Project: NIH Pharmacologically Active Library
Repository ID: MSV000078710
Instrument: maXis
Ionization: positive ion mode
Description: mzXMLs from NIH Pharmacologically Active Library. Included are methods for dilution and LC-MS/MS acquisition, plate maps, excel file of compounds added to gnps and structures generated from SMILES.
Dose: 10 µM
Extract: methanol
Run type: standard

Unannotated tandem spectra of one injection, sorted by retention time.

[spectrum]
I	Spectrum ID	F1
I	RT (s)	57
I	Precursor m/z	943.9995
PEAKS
943.997 (100);
488.867 (37);
939.897 (36);
279.114 (34);
549.726 (34);
256.904 (33);
489.166 (32);
723.333 (32);
520.829 (31);
592.134 (31);
901.992 (28);
763.729 (27);
649.085 (26);
537.849 (25);
735.751 (23);
874.534 (23);
636.088 (22);
636.701 (22);
699.693 (21);
795.088 (21);
805.324 (17);
900.289 (15);
819.939 (14);
630.909 (13);
240.256 (11)

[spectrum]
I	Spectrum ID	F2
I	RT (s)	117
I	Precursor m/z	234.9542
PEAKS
198.931 (100);
234.950 (42);
138.958 (32);
178.915 (32)

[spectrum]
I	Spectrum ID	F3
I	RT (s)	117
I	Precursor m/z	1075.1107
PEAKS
154.092 (100);
155.102 (40);
776.010 (40);
734.720 (32);
908.717 (28);
157.084 (26);
789.743 (26);
653.682 (24);
674.144 (19);
980.002 (17);
960.511 (13);
1035.022 (11)

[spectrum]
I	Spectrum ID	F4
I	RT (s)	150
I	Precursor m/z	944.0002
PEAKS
943.987 (100);
774.675 (46);
155.070 (40);
712.688 (38);
763.866 (38);
800.648 (37);
593.923 (35);
620.265 (34);
695.083 (25);
747.670 (24);
107.965 (12)

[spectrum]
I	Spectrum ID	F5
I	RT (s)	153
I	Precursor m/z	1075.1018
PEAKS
154.096 (100);
107.970 (41);
342.007 (41);
846.626 (41);
157.075 (38);
722.648 (37);
765.072 (35);
690.641 (34);
776.388 (31);
765.446 (28);
970.542 (28);
873.604 (23);
1033.960 (15);
621.089 (11);
449.249 (5)

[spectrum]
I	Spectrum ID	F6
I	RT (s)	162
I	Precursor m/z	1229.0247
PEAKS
1229.020 (100);
960.085 (46);
933.032 (44);
457.363 (37);
508.843 (37);
919.669 (37);
964.945 (37);
561.737 (36);
1096.984 (34);
628.895 (32);
614.701 (28);
984.979 (28);
985.530 (27);
1010.466 (27);
781.637 (26);
814.659 (23);
872.980 (23);
1102.951 (23);
987.981 (21);
1220.226 (20);
984.262 (17);
1199.423 (5)

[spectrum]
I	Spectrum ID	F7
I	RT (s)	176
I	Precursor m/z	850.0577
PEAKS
808.017 (100);
390.873 (33);
641.032 (33);
558.435 (32);
809.000 (31);
572.710 (30);
641.692 (30);
807.737 (29);
564.949 (28);
356.839 (26);
675.937 (26);
362.778 (25);
548.172 (25);
299.942 (22);
810.001 (22);
366.289 (21);
600.728 (21);
740.162 (21);
616.662 (17);
135.005 (17);
424.921 (16);
470.990 (4)

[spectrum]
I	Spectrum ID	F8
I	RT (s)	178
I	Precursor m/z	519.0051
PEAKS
178.947 (100);
148.936 (92);
254.895 (81);
283.106 (73);
394.838 (71);
453.977 (69);
517.351 (66);
289.823 (63);
261.084 (61);
274.997 (59);
361.877 (59);
189.972 (56);
370.001 (54);
227.810 (51);
511.793 (51);
259.033 (8)

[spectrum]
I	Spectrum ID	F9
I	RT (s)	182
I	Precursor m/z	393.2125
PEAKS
149.018 (100);
251.844 (84);
126.965 (59);
143.888 (58);
258.844 (58);
121.032 (57);
221.889 (54);
355.870 (54);
270.903 (51);
224.995 (50);
346.208 (46);
172.026 (45);
331.184 (43);
206.906 (39);
253.860 (39)

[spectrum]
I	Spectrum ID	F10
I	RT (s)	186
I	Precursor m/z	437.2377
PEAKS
437.235 (100);
146.972 (22);
207.080 (22);
416.072 (20);
214.932 (18);
363.009 (18);
277.090 (17);
398.850 (16);
257.015 (16);
288.854 (15);
307.120 (15);
187.010 (15);
348.794 (13);
397.889 (11);
324.872 (8);
332.848 (6);
435.198 (5)

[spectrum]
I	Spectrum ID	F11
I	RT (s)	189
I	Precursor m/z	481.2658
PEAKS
481.262 (100);
324.162 (20);
362.437 (18);
350.875 (16);
169.934 (16);
220.953 (16);
277.126 (16);
109.097 (15);
237.935 (15);
267.122 (14);
383.350 (14);
368.884 (14);
316.086 (13);
422.888 (13);
143.046 (13);
293.064 (13);
369.867 (13);
479.268 (13);
302.879 (12);
385.790 (12);
352.970 (11);
184.901 (10);
378.929 (10);
400.207 (9);
413.256 (9);
354.126 (8);
425.799 (8);
349.185 (7)

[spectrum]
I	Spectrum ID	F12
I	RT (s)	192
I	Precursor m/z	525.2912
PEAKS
525.291 (100);
270.088 (31);
162.978 (29);
286.916 (26);
339.156 (26);
194.109 (24);
391.259 (24);
448.894 (23);
276.345 (23);
348.910 (23);
475.454 (21);
243.016 (19);
290.860 (19);
333.906 (19);
496.310 (19);
427.197 (18);
423.175 (17);
434.916 (17);
482.966 (17);
275.010 (17);
300.943 (17);
216.924 (16);
376.442 (16);
374.806 (13);
344.001 (13);
520.338 (12);
459.980 (11);
430.147 (9)

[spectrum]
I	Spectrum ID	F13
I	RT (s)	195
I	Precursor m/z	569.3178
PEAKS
569.317 (100);
561.029 (22);
429.891 (20);
340.301 (19);
120.956 (19);
511.869 (19);
234.902 (17);
432.805 (16);
176.940 (15);
335.844 (15);
338.837 (15);
382.408 (15);
167.004 (15);
362.918 (15);
424.835 (15);
245.875 (14);
247.066 (14);
543.128 (14);
525.289 (14);
556.761 (14);
566.397 (14);
394.818 (13);
302.921 (13);
287.057 (12);
126.947 (12);
177.072 (11);
300.342 (7);
405.031 (5)

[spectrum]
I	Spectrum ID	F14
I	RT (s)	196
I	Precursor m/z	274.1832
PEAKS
185.120 (100);
184.111 (68);
186.126 (34);
195.067 (31);
226.112 (27);
136.182 (25);
92.114 (24);
158.106 (23);
154.055 (23);
214.121 (22);
87.065 (22);
168.934 (22);
183.103 (22);
182.094 (21);
234.939 (21);
215.125 (20);
144.081 (20);
169.081 (20);
263.185 (19);
145.091 (19);
171.102 (19);
222.132 (19);
168.079 (18);
113.955 (18);
141.174 (17);
198.120 (17);
256.174 (17);
170.089 (15)

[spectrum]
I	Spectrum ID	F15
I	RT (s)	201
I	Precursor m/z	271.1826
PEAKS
198.127 (100);
185.119 (90);
184.110 (82);
135.047 (51);
211.137 (51);
271.184 (51);
196.111 (47);
170.089 (44);
183.104 (35);
227.116 (35);
159.031 (33);
248.821 (33);
115.156 (31);
109.924 (31);
212.142 (29);
213.157 (29);
170.007 (29);
225.117 (28);
130.981 (26);
254.161 (26);
138.967 (26);
144.921 (26);
156.006 (26);
182.095 (26);
200.923 (26);
103.946 (25);
117.052 (25);
167.064 (25)

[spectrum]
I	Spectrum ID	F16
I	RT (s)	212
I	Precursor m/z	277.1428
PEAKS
198.932 (100);
180.931 (63);
263.143 (53);
234.939 (51);
158.101 (50);
137.062 (46);
150.985 (44);
130.893 (41);
160.898 (41);
215.081 (39);
163.141 (37);
165.002 (34);
132.984 (33);
213.892 (33);
206.920 (32);
263.120 (30);
202.011 (29);
254.063 (29);
216.943 (28);
194.989 (27);
217.933 (27);
183.917 (26);
221.888 (21);
206.073 (18);
174.986 (17);
194.012 (15);
116.059 (12);
237.917 (11)

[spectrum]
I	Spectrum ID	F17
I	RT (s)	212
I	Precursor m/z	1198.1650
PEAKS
277.140 (100);
265.142 (12);
278.147 (11);
1004.105 (11);
239.876 (10);
129.988 (10);
133.982 (10);
640.568 (10);
968.063 (10);
203.118 (9);
653.310 (9);
348.111 (9);
421.195 (9);
277.066 (9);
270.136 (8);
943.964 (7);
232.092 (7);
280.156 (7);
756.759 (7);
279.876 (6);
269.287 (6);
892.940 (6);
279.204 (5);
278.267 (4);
278.895 (4);
753.794 (4);
198.939 (4);
381.785 (4)

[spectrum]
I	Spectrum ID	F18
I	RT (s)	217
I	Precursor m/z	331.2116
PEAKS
189.871 (100);
266.895 (95);
163.052 (94);
154.998 (89);
210.041 (82);
120.084 (76);
269.928 (75);
100.051 (71);
185.934 (71);
107.086 (70);
130.888 (70);
118.979 (65);
133.033 (60);
193.082 (60);
181.086 (59);
113.028 (57);
231.120 (44);
280.883 (43)

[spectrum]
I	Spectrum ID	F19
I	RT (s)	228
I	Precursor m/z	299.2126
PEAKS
184.115 (100);
185.118 (79);
196.107 (68);
254.191 (66);
212.137 (63);
197.124 (62);
108.956 (57);
180.840 (48);
284.202 (47);
255.184 (46);
183.106 (44);
169.100 (43);
282.282 (42);
90.076 (41);
252.166 (40);
107.086 (39);
226.244 (38);
181.097 (37);
248.934 (37);
255.206 (36);
140.917 (35);
161.088 (34);
182.089 (32);
186.131 (32);
226.162 (32);
167.076 (32);
170.105 (32);
211.134 (32)

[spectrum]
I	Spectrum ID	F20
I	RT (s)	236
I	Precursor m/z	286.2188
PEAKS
185.119 (100);
186.121 (79);
286.222 (68);
216.939 (54);
117.076 (50);
150.097 (49);
222.930 (49);
214.107 (47);
182.100 (43);
184.108 (41);
173.940 (41);
198.115 (41);
241.105 (38);
154.055 (37);
113.060 (36);
212.146 (35);
265.080 (34);
72.102 (34);
139.816 (31);
198.056 (30);
199.130 (29);
212.105 (26);
56.058 (22);
76.955 (10)

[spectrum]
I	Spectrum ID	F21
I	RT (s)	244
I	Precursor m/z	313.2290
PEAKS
184.115 (100);
185.120 (64);
119.091 (54);
158.098 (53);
293.323 (50);
168.081 (46);
212.140 (43);
128.953 (42);
211.031 (39);
180.086 (38);
250.163 (38);
268.218 (38);
268.145 (33);
268.199 (33);
304.124 (33);
105.026 (32);
199.130 (32);
182.103 (31);
198.129 (31);
284.698 (26);
296.193 (26);
259.879 (23);
284.098 (21);
181.829 (13);
95.083 (11);
237.165 (10)

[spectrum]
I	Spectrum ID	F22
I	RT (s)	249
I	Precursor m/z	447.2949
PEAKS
447.293 (100);
300.877 (20);
140.089 (17);
306.033 (16);
275.829 (16);
324.216 (16);
171.101 (15);
184.798 (15);
399.005 (14);
255.054 (14);
359.254 (12);
232.077 (11);
272.885 (11);
341.010 (9);
202.110 (4)

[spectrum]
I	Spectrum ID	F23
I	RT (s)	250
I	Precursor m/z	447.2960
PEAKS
447.290 (100);
196.982 (31);
272.911 (31);
208.009 (30);
136.117 (29);
264.206 (28);
187.035 (26);
316.851 (26);
324.202 (26);
236.837 (26);
296.844 (25);
232.885 (25);
260.836 (25);
318.085 (23);
331.930 (23);
185.861 (20);
281.096 (20);
355.120 (20);
375.816 (20);
171.114 (19);
335.898 (19);
341.234 (19);
206.857 (19);
208.903 (19);
413.879 (19);
359.254 (18);
284.715 (16);
317.162 (16)

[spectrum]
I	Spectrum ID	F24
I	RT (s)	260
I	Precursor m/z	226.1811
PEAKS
101.951 (100);
173.133 (53);
183.079 (49);
114.956 (43);
156.078 (43);
145.099 (41);
209.056 (41);
138.960 (40);
143.900 (40);
174.989 (39);
209.093 (39);
172.907 (38);
160.891 (36);
45.920 (35);
162.897 (35);
184.977 (35);
112.975 (34);
105.965 (25);
133.960 (25)

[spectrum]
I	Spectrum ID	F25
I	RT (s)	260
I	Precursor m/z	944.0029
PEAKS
943.995 (100);
300.884 (57);
437.069 (57);
517.776 (54);
669.465 (49);
738.480 (48);
765.722 (44);
615.023 (43);
726.109 (40);
769.656 (38);
449.861 (37);
734.699 (37);
652.731 (36);
386.847 (35);
577.694 (35);
496.758 (33);
794.640 (33);
415.862 (32);
514.796 (32);
542.804 (32);
711.791 (31);
785.103 (31);
424.142 (27);
469.873 (27);
661.097 (23);
769.532 (21);
413.272 (20);
652.976 (20)

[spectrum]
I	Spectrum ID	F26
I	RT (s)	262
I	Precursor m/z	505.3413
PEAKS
195.154 (100);
303.333 (97);
319.389 (89);
486.537 (88);
447.243 (63);
338.197 (58);
469.968 (58);
268.912 (53);
393.838 (53);
417.198 (53);
241.801 (52);
342.836 (52);
391.885 (52);
159.069 (50);
428.846 (50);
72.065 (45);
202.926 (44);
309.133 (42);
371.224 (42);
324.062 (38);
379.154 (36);
345.187 (33);
210.079 (30);
322.352 (28);
322.209 (19);
80.916 (12)

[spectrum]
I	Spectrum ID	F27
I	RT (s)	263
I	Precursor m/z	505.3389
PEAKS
396.790 (100);
415.927 (90);
331.398 (87);
479.220 (85);
438.135 (84);
310.183 (80);
140.075 (79);
217.860 (79);
341.856 (75);
447.281 (75);
264.319 (72);
428.865 (71);
496.124 (71);
230.126 (69);
278.935 (69);
379.154 (69);
323.224 (67);
472.408 (67);
305.935 (66);
326.823 (66);
357.189 (66);
144.926 (62);
170.212 (62);
241.953 (62);
151.110 (61);
288.273 (61);
396.901 (61);
410.854 (61)

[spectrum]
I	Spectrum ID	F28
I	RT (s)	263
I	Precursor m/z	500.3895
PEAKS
388.806 (100);
230.933 (90);
249.902 (69);
347.395 (64);
292.914 (62);
256.977 (59);
452.829 (59);
235.886 (57);
343.009 (56);
358.032 (52);
377.272 (51);
441.240 (41);
326.169 (34);
333.884 (20);
333.859 (16)

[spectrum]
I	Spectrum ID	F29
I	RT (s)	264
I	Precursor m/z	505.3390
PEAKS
505.334 (100);
139.066 (4);
245.111 (4);
312.849 (4);
388.187 (4);
329.169 (4);
131.070 (4);
329.835 (4);
232.970 (3);
312.885 (3);
371.254 (3);
487.335 (3);
121.096 (3);
268.892 (3);
368.878 (3);
183.122 (3);
222.916 (3);
238.876 (3);
343.835 (3);
490.977 (3);
499.277 (3);
123.117 (3);
387.234 (3);
124.966 (3);
331.206 (3);
174.124 (3);
343.138 (3);
391.161 (3)

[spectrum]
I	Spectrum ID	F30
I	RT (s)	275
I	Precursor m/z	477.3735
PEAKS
250.176 (100);
251.176 (26);
107.084 (16);
247.871 (14);
176.115 (14);
226.931 (14);
252.195 (13);
418.855 (13);
357.156 (13);
187.920 (12);
216.901 (12);
313.128 (11);
273.075 (11);
354.872 (11);
381.755 (11);
385.185 (11);
248.121 (11);
249.934 (11);
162.006 (10);
408.311 (10);
175.152 (10);
475.337 (10);
199.161 (9);
377.992 (9);
434.825 (9);
459.682 (9);
178.977 (8);
339.179 (6)
